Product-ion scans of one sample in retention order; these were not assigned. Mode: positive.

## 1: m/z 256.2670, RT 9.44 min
major (above 33% of base peak) at m/z 254.1613; 238.2527; 233.0480; 198.0151; 189.0061; 188.9856; 147.0904; 141.1434; 122.0672; 109.1026; 97.1009.

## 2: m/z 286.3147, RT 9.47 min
major (above 33% of base peak) at m/z 284.3311; 284.2908; 268.2989; 264.0418; 230.8657; 172.0612.

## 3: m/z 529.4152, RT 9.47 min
major (above 33% of base peak) at m/z 527.4454; 527.3768; 527.3358; 526.8239; 526.4174; 510.3351; 509.2969; 481.8285; 477.2520; 415.1857; 394.2971; 390.2643; 379.8055; 228.1549; 226.9471; 134.1665; 111.0742.

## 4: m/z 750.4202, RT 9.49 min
major (above 33% of base peak) at m/z 711.3799; 710.3857; 709.3815.
moderate (8-33%) at m/z 712.3948.
minor (below 8%) at m/z 750.4246; 742.9526; 709.6494; 709.2995; 695.3521; 694.3513; 693.3538; 653.3352; 551.7507; 522.2256; 508.3148; 494.5607; 487.9127; 393.1882; 385.2365; 317.0449; 242.9292; 226.9544.

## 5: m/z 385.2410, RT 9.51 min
major (above 33% of base peak) at m/z 383.3076; 383.2815; 383.2262; 382.4376; 382.3003; 381.7286; 381.3040; 369.3707; 367.3388; 367.1820; 366.3180; 362.2103; 327.3157; 324.3875; 315.8834; 289.9058; 278.8202; 273.1790; 247.2416; 189.1216; 184.8974; 111.1121.

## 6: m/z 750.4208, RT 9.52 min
major (above 33% of base peak) at m/z 711.3835; 710.3842; 709.3799.
moderate (8-33%) at m/z 712.3805; 694.3298; 654.3329; 385.2328.
minor (below 8%) at m/z 711.1412; 710.5316; 707.8528; 697.3488; 695.3423; 683.8853; 656.3188; 607.2967; 506.2166; 480.8948; 446.8798; 386.2323; 298.9250; 243.9518; 161.1292.

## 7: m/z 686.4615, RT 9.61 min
major (above 33% of base peak) at m/z 683.9568; 675.9445; 643.2822; 624.8190; 573.2565; 549.3126; 540.2582; 473.4296; 441.2510; 430.9223; 353.2644; 339.1160; 277.8803; 226.9476; 223.0908.

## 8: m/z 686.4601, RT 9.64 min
major (above 33% of base peak) at m/z 684.9540; 683.9216; 683.4036; 670.0273; 650.9073; 629.3598; 609.9138; 609.3732; 572.8040; 572.2944; 515.8950; 485.8659; 435.2178; 421.9133; 226.9527; 220.9289.

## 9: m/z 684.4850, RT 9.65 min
major (above 33% of base peak) at m/z 682.6573; 682.3714; 681.4150; 569.4078; 549.9084; 495.5835; 457.1882; 438.1917; 329.1187; 255.1499; 226.9498; 158.9612.

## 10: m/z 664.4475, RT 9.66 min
major (above 33% of base peak) at m/z 662.5000; 661.4639; 657.8154; 575.8414; 505.3339; 495.2607; 439.8675; 430.9053; 382.2959; 362.9184; 359.2988; 337.0259; 281.0509; 226.9482; 210.1150; 181.9346; 166.0933.
moderate (8-33%) at m/z 662.4527; 475.3276; 434.8891; 327.8375; 322.3432.

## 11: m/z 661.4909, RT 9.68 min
major (above 33% of base peak) at m/z 658.4178; 658.1064; 653.4426; 615.1985; 590.8010; 557.9617; 552.3201; 525.8331; 524.8235; 522.8296; 491.3318; 421.2220; 420.8911; 418.3388; 320.8632; 277.9430; 274.1433; 268.9611; 252.8742; 230.9292; 226.9405; 197.1648.

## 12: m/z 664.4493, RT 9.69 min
major (above 33% of base peak) at m/z 662.9230; 662.4653; 662.4565; 661.9511; 661.6526; 661.4556; 653.4415; 566.8716; 557.8753; 511.8183; 504.2412; 492.3386; 383.3073; 365.2339; 362.9265; 349.9090; 294.9280; 283.2599; 237.1093; 226.9492.
moderate (8-33%) at m/z 607.3281; 592.9637.

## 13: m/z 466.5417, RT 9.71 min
major (above 33% of base peak) at m/z 463.7788; 463.2830; 463.1516; 460.1696; 432.2735; 424.0858; 381.2833; 353.2948; 332.8220; 330.1729; 307.1495; 267.1523; 259.9083; 243.9398; 242.2796; 236.1392; 226.9467; 185.1351; 135.0518.

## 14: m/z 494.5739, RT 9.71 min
major (above 33% of base peak) at m/z 492.5605; 478.6874; 459.2789; 425.9200; 388.8536; 381.2978; 312.8723; 301.7976; 288.9270; 270.2779; 243.2481; 242.2867; 226.9463; 180.1455; 158.9633.

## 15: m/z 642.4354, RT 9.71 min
major (above 33% of base peak) at m/z 640.7891; 640.4440; 639.9406; 622.4068; 530.5165; 284.2697; 227.9563; 226.9502; 221.1561; 148.9623.
moderate (8-33%) at m/z 627.7961; 606.5594; 566.8923; 498.8932; 388.8497; 387.2068; 369.1930; 334.1196; 246.8561; 166.0803; 162.0168; 158.9647.

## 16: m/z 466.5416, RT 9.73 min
major (above 33% of base peak) at m/z 464.6778; 464.3260; 463.4215; 463.2801; 460.1922; 458.3154; 423.2091; 400.9047; 397.3340; 385.1691; 353.2723; 329.2405; 326.0557; 288.9602; 264.9284; 258.1432; 242.3022; 226.9516; 214.2520; 199.9468; 165.1223.

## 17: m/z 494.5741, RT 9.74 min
major (above 33% of base peak) at m/z 492.5467; 492.3900; 471.1122; 466.7782; 459.8037; 455.1252; 425.4395; 382.2916; 379.7934; 378.8940; 331.9729; 288.9230; 226.9513; 217.1020.
moderate (8-33%) at m/z 381.2977.

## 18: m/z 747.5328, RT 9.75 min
major (above 33% of base peak) at m/z 710.3784; 709.3774.
moderate (8-33%) at m/z 747.5220; 711.3730; 709.4614; 693.3360; 494.5680; 226.9455.
minor (below 8%) at m/z 664.4677; 654.3683; 535.1661; 485.2725; 473.2725; 448.1670; 442.8652; 385.2274; 359.8645; 305.2513; 273.1355; 258.0058; 217.0375; 158.9633.

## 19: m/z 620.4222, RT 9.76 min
major (above 33% of base peak) at m/z 617.9243; 617.4160; 609.9031; 609.4142; 585.3711; 584.3651; 578.2896; 572.4745; 544.5640; 522.2219; 521.2344; 380.8536; 341.2448; 340.3777; 315.0682; 308.8930; 294.9324; 283.2609; 263.1321; 254.1522; 232.1255; 215.0630.

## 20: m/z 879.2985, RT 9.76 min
major (above 33% of base peak) at m/z 473.1009; 471.1040.
moderate (8-33%) at m/z 474.1054; 472.1082; 172.1148.
minor (below 8%) at m/z 524.6289; 475.0985; 471.7675; 288.0298; 287.0420; 286.0324; 226.9472; 218.9568; 200.9531; 147.9198; 128.1419; 116.0498.

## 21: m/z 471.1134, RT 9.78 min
major (above 33% of base peak) at m/z 172.1136.
moderate (8-33%) at m/z 469.2917; 468.5415; 468.3132; 453.9173; 435.3965; 432.1466; 395.1583; 387.8115; 287.0372; 286.0362; 236.8501; 173.1159; 151.0446; 129.1450; 128.1433; 117.0536; 116.0513.
minor (below 8%) at m/z 322.8873; 303.1798; 266.2820; 74.9760.

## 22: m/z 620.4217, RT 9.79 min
major (above 33% of base peak) at m/z 618.4272; 617.9304; 263.1254.
moderate (8-33%) at m/z 618.0368; 617.4156; 610.9320; 609.4289; 584.3902; 582.3182; 577.9270; 577.3817; 523.2195; 521.2102; 485.3091; 483.2942; 336.9279; 335.0636; 315.0479; 292.2217; 278.9299; 264.1265; 132.9821.

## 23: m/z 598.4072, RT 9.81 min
major (above 33% of base peak) at m/z 595.9064; 595.3875; 587.8984; 564.3749; 562.3483; 548.8556; 530.7609; 437.3630; 430.9206; 402.3058; 378.8989; 336.9460; 329.2378; 235.1301; 233.1155; 226.9503; 206.1528; 199.9895; 175.0349; 166.0859; 158.9762; 133.0853.

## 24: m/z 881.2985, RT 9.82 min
major (above 33% of base peak) at m/z 474.0993; 473.1007; 472.1068; 471.1024.
moderate (8-33%) at m/z 475.1021; 447.9154; 405.8558; 289.0591; 287.0356; 270.0259; 174.1092; 172.1168; 171.8631; 158.9762; 116.0522.
minor (below 8%) at m/z 718.8141; 498.8907; 364.3043; 354.8987; 341.1350; 306.8853; 243.9228.

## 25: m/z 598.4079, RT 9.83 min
major (above 33% of base peak) at m/z 596.6889; 596.4240; 595.9158; 595.6055; 595.1538; 587.9029; 558.5875; 532.8351; 461.2566; 443.3017; 430.9113; 362.9233; 329.9023; 309.9120; 308.8722; 282.9026; 227.9487; 226.9494; 210.1123; 185.0921.
moderate (8-33%) at m/z 566.8832; 236.0509.

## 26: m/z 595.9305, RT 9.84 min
major (above 33% of base peak) at m/z 594.3693; 593.5157; 593.4022; 593.3599; 592.4183; 588.4139; 587.9070; 572.0557; 563.0607; 553.4676; 529.3811; 525.8105; 497.1484; 453.3486; 431.1617; 390.8564; 381.3239; 359.2801; 320.8800; 228.9525; 184.8782; 158.9686.

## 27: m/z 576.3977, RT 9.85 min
major (above 33% of base peak) at m/z 574.8106; 574.4531; 573.6395; 573.4002; 565.8932; 540.7344; 506.8656; 467.3511; 429.2627; 420.8669; 376.8557; 363.1386; 353.8044; 335.1542; 308.8932; 249.1604; 238.9035; 226.9527; 183.1853; 177.1053; 160.8638; 158.9635.

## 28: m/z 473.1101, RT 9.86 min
major (above 33% of base peak) at m/z 471.1045.
moderate (8-33%) at m/z 471.3288; 286.0313; 172.1131; 116.0518.
minor (below 8%) at m/z 470.5575; 470.3114; 454.9854; 404.9843; 404.6839; 397.1637; 316.9910; 288.9300; 281.2410; 269.0251; 268.0228; 262.9077; 255.1366; 239.2418; 200.9458; 158.9618; 136.0775.

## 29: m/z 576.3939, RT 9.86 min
major (above 33% of base peak) at m/z 574.4069; 573.8986; 573.4794; 573.3823; 566.3995; 565.8888; 565.3823; 513.8256; 427.3345; 380.2981; 373.1590; 372.2867; 362.9375; 348.9872; 246.8500; 235.1190; 232.1236; 226.9467; 195.1215.

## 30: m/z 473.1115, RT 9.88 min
major (above 33% of base peak) at m/z 471.3267; 471.1040; 172.1146; 116.0518.
moderate (8-33%) at m/z 277.1738; 269.0245; 268.0237; 263.1275; 226.9601; 174.1142; 173.1161; 121.0624.
minor (below 8%) at m/z 470.1435; 466.1643; 435.3710; 404.7523; 382.1483; 357.3925; 339.8492; 286.0311; 202.0749; 200.9489.

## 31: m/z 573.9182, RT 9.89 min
major (above 33% of base peak) at m/z 573.9095; 571.4370; 570.5571; 565.8979; 565.3962; 554.3008; 513.5463; 508.8032; 482.7598; 449.2471; 439.2502; 412.1821; 406.8092; 377.2344; 361.2635; 276.1641; 221.1447; 169.0512; 51.9648.
moderate (8-33%) at m/z 571.3730.

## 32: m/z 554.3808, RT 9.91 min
major (above 33% of base peak) at m/z 551.3934; 550.6236; 546.3863; 544.8892; 543.3734; 531.6273; 525.2948; 492.5347; 420.8994; 418.7991; 417.7411; 376.8981; 352.8996; 348.6641; 342.6877; 280.8942; 254.1395; 232.1226; 223.0608; 221.1403; 158.9627; 127.1440.

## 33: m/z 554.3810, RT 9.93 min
major (above 33% of base peak) at m/z 552.3920; 551.8961; 544.3745.
moderate (8-33%) at m/z 551.8442; 551.3512; 543.8814; 460.2564; 426.2365; 417.7362; 417.2401; 358.7705; 358.2725; 348.9016; 347.8651; 341.3548; 325.2548; 244.9211; 233.1089; 232.1253; 226.9548; 155.0999; 142.9987.

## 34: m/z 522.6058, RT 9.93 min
major (above 33% of base peak) at m/z 520.5016; 519.3467; 513.3697; 473.0994; 451.7770; 388.8487; 338.8551; 332.1325; 321.8822; 320.8633; 270.3220; 252.8767; 251.2379; 238.9093; 221.1177; 184.8899; 173.1331.
moderate (8-33%) at m/z 520.5799; 519.4014; 456.8395; 381.2904.

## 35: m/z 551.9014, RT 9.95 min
major (above 33% of base peak) at m/z 550.3381; 544.8932; 543.8769; 543.3691; 485.2332; 448.3483; 446.8408; 430.9132; 422.2476; 401.2755; 399.3521; 309.1901; 288.9265; 254.2789; 232.1192; 226.9543; 192.0834; 172.1159; 146.9964; 144.0837; 142.9369; 133.0804.

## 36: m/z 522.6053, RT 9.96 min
major (above 33% of base peak) at m/z 520.5776; 465.5581; 320.8648; 298.1609; 276.1539; 252.8907; 188.1044; 184.8900.
moderate (8-33%) at m/z 519.3809; 479.3456; 456.8356; 439.1664; 388.8521; 381.9767; 321.8718; 318.8656; 167.0360.

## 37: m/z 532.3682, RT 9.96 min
major (above 33% of base peak) at m/z 530.5263; 529.8754; 172.1159.
moderate (8-33%) at m/z 530.3625; 529.5317; 529.4137; 522.3603; 521.3699; 513.1535; 494.6835; 435.8815; 426.7916; 399.2488; 395.7369; 367.3415; 362.9221; 348.3517; 320.1777; 232.1375; 226.9506.

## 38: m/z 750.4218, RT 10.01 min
major (above 33% of base peak) at m/z 711.3812; 710.3829; 709.3797.
moderate (8-33%) at m/z 712.3835.
minor (below 8%) at m/z 750.4173; 748.8460; 747.8440; 747.5391; 746.8427; 714.3742; 713.3834; 695.3433; 694.3544; 693.3506; 536.6244; 227.9603; 226.9496.

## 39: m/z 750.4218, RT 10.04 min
major (above 33% of base peak) at m/z 711.3802; 710.3822; 709.3790.
moderate (8-33%) at m/z 712.3882.
minor (below 8%) at m/z 747.8562; 746.8472; 710.1015; 707.0219; 697.3752; 695.3534; 694.3526; 693.3586; 693.2291; 690.4492; 635.8128; 566.8902; 554.8876; 403.2847; 401.1929; 324.1546; 252.0753; 218.1509.

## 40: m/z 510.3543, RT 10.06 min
major (above 33% of base peak) at m/z 508.5423.
moderate (8-33%) at m/z 499.8557; 499.3542; 489.8144; 471.0979; 373.2094; 306.8907; 243.1507.
minor (below 8%) at m/z 507.8555; 494.0114; 453.7895; 442.8912; 397.2489; 373.7217; 371.1704; 353.7520; 335.2271; 284.2937; 256.2643; 254.1396; 177.1096; 166.0883.

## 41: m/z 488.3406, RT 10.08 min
major (above 33% of base peak) at m/z 486.5031; 486.3380; 485.3407; 477.8376; 477.3383; 442.0038; 393.2921; 351.1990; 304.2583; 226.9506.
moderate (8-33%) at m/z 474.2873; 422.8867; 417.2612; 411.1970; 380.2909; 353.0524; 351.7111; 323.3342; 268.8211; 216.9199; 199.1235; 158.9586.

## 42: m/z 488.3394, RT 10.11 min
major (above 33% of base peak) at m/z 486.4857; 486.3637; 485.8485; 485.3402; 477.8524; 458.5122; 448.7663; 444.9963; 431.0212; 366.9018; 352.8922; 351.6995; 351.2036; 188.1073; 166.0882; 113.1352.
moderate (8-33%) at m/z 485.7835; 484.8612; 481.9860; 479.8429; 477.3340; 423.1484.

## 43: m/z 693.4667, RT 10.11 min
major (above 33% of base peak) at m/z 506.3552; 505.3482; 483.3722; 437.2152; 209.0202.
moderate (8-33%) at m/z 691.4718; 690.5840; 656.4330; 650.7999; 649.2623; 510.3443; 469.4446; 452.5225; 422.8946; 325.9232; 301.1415; 246.1346; 220.9286; 212.0932; 211.0903; 197.0755; 137.1291.

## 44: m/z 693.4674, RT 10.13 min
major (above 33% of base peak) at m/z 691.4569; 525.3405; 505.3499; 488.3253; 485.3214; 438.2148; 437.2172; 430.9158; 420.8622; 420.8542; 399.9016; 395.3043; 395.1831; 354.8871; 328.2558; 284.2903; 242.9319; 226.9485; 212.0990; 211.0954; 200.8631; 158.9610.

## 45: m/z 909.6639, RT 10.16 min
major (above 33% of base peak) at m/z 634.8818; 226.9504.
moderate (8-33%) at m/z 854.6441; 851.5804; 849.9026; 839.7208; 805.7197; 702.8668; 675.9914; 622.3292; 613.7147; 576.6786; 566.8895; 498.8977; 487.3632; 444.8793; 441.3290; 362.9254; 354.1905; 270.9663; 227.9690; 158.9637.

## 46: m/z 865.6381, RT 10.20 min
major (above 33% of base peak) at m/z 862.6691; 362.9214; 226.9506.
moderate (8-33%) at m/z 863.5641; 847.4133; 821.2554; 801.6891; 728.7743; 660.8051; 597.8707; 573.3746; 566.8864; 535.2725; 488.8925; 471.0887; 430.9136; 388.8556; 242.9131; 199.0670; 178.0600; 158.9601; 135.0023.

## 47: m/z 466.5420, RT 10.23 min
major (above 33% of base peak) at m/z 464.5325; 464.3695; 464.2966; 463.7778; 463.4221; 463.2336; 463.0066; 397.2528; 380.9391; 380.0345; 355.0520; 339.0826; 337.3183; 263.1136; 254.8380; 242.2757; 240.2713; 226.9448; 215.9542; 214.2494; 200.0315; 199.1205.

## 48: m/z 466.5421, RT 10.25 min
major (above 33% of base peak) at m/z 463.7874; 433.3185; 430.7907; 427.2000; 423.3253; 419.2278; 398.2404; 397.8116; 382.2230; 377.0226; 368.2242; 367.2776; 353.7938; 333.8480; 332.8232; 329.2418; 254.8322; 242.2800; 239.1501; 214.2528; 158.9613; 135.0559.

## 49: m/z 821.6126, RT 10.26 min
major (above 33% of base peak) at m/z 819.5744; 688.8291; 685.4569; 550.4660; 536.1584; 534.5604; 508.5483; 486.4544; 484.8709; 431.9068; 378.8838; 366.9080; 319.1466; 314.8586; 242.9200; 226.9506; 158.9605; 113.0952.
moderate (8-33%) at m/z 688.6567; 683.7713; 447.8990; 268.9586.

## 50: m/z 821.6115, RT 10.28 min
major (above 33% of base peak) at m/z 226.9497; 158.9604.
moderate (8-33%) at m/z 817.5369; 764.5203; 763.7720; 750.5129; 749.9405; 703.8502; 686.1777; 669.1985; 566.8937; 549.4716; 469.2513; 466.5433; 430.9247; 416.8673; 375.0540; 358.8545; 280.9047; 244.9592; 227.9510; 132.9890.

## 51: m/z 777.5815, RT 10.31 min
major (above 33% of base peak) at m/z 775.5429; 774.9662; 774.8991; 774.3396; 757.5664; 711.0317; 709.4615; 652.8824; 522.6379; 415.2582; 414.2651; 413.2858; 393.2901; 385.2306; 368.8763; 360.6692; 305.1818; 301.1617; 284.1019; 226.9481; 183.2281; 172.9655.

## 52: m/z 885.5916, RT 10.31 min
major (above 33% of base peak) at m/z 495.2964; 494.5638; 413.2605.
moderate (8-33%) at m/z 497.3076; 496.2994; 495.5682; 495.3867; 495.1657; 482.7546; 442.8747; 414.2639; 393.3053; 174.9343.
minor (below 8%) at m/z 882.6779; 498.9214; 494.8071; 491.3244; 487.3749; 416.2810; 409.3657; 338.9136; 177.1288.

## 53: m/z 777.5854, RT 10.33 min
major (above 33% of base peak) at m/z 775.5671; 719.4846; 665.4325; 642.7353; 545.1486; 540.8769; 521.9691; 507.1201; 492.9757; 437.1869; 430.9047; 413.2652; 389.0891; 332.9672; 331.2298; 320.8687; 301.1651; 273.1355; 260.8846; 253.1501; 226.9483; 158.9607.

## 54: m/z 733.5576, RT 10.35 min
major (above 33% of base peak) at m/z 430.9118; 305.1665; 226.9502; 158.9619.
moderate (8-33%) at m/z 714.8392; 714.4721; 662.5729; 647.4238; 640.7762; 583.7457; 497.5842; 425.9132; 420.8839; 409.3147; 389.8525; 363.2302; 329.2344; 327.2547; 254.8798; 242.2875; 90.9795; 49.9348.

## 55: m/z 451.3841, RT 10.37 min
major (above 33% of base peak) at m/z 449.2059; 414.2723; 413.2659; 406.2402; 381.2972; 316.7404; 275.1468; 269.8701; 226.9514; 137.1318; 107.9647.

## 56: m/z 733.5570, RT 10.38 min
major (above 33% of base peak) at m/z 430.9190; 383.8942; 252.8774; 227.9482; 226.9504.
moderate (8-33%) at m/z 595.3978; 529.8494; 527.8511; 480.5549; 464.8898; 421.7747; 400.2290; 399.2103; 393.2950; 335.2642; 320.2214; 234.1136; 229.0493; 218.9220; 186.8786; 158.9631; 90.9758.

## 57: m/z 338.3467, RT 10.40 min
major (above 33% of base peak) at m/z 321.3128.
moderate (8-33%) at m/z 336.2522; 304.3048; 303.3058; 272.8666; 268.2619; 214.2031; 212.1981; 207.2115; 198.1845; 184.1671; 167.1405; 164.1472; 156.1332; 153.1271; 149.1306; 142.1239; 141.8470; 139.1176; 135.1213; 125.1305; 123.1188.

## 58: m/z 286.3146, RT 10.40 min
major (above 33% of base peak) at m/z 284.2933.
minor (below 8%) at m/z 278.7105; 266.2883; 220.9378; 186.1064.

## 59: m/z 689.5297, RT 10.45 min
major (above 33% of base peak) at m/z 689.5225.
moderate (8-33%) at m/z 687.4551; 686.4414; 226.9485.
minor (below 8%) at m/z 685.4580; 685.4304; 488.8588; 429.8120; 333.9170; 327.8454; 287.1977; 284.8414; 158.9608.

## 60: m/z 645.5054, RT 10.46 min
major (above 33% of base peak) at m/z 643.6916; 643.4427; 643.3937; 642.4706; 621.2127; 592.8311; 483.0449; 430.9723; 375.8871; 374.8728; 321.2514; 320.8644; 310.9996; 306.9029; 289.1371; 282.2774; 243.9385; 238.9038; 226.9468; 158.9628; 135.0582; 116.0501.

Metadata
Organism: Cyanobacteria
Mass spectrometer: maXis
Study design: A library of chromatographic fractions from cyanobacteria collections was profiled by LC-MS/MS for molecular networking and natural product discovery. Runs are plate-well fractions plus DMSO and solvent blanks; no treatment comparison is designed.
Preparation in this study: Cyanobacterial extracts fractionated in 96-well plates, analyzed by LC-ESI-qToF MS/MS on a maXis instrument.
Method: LC-ESI-qToF MS/MS, maXis
Project: Cyanobacteria
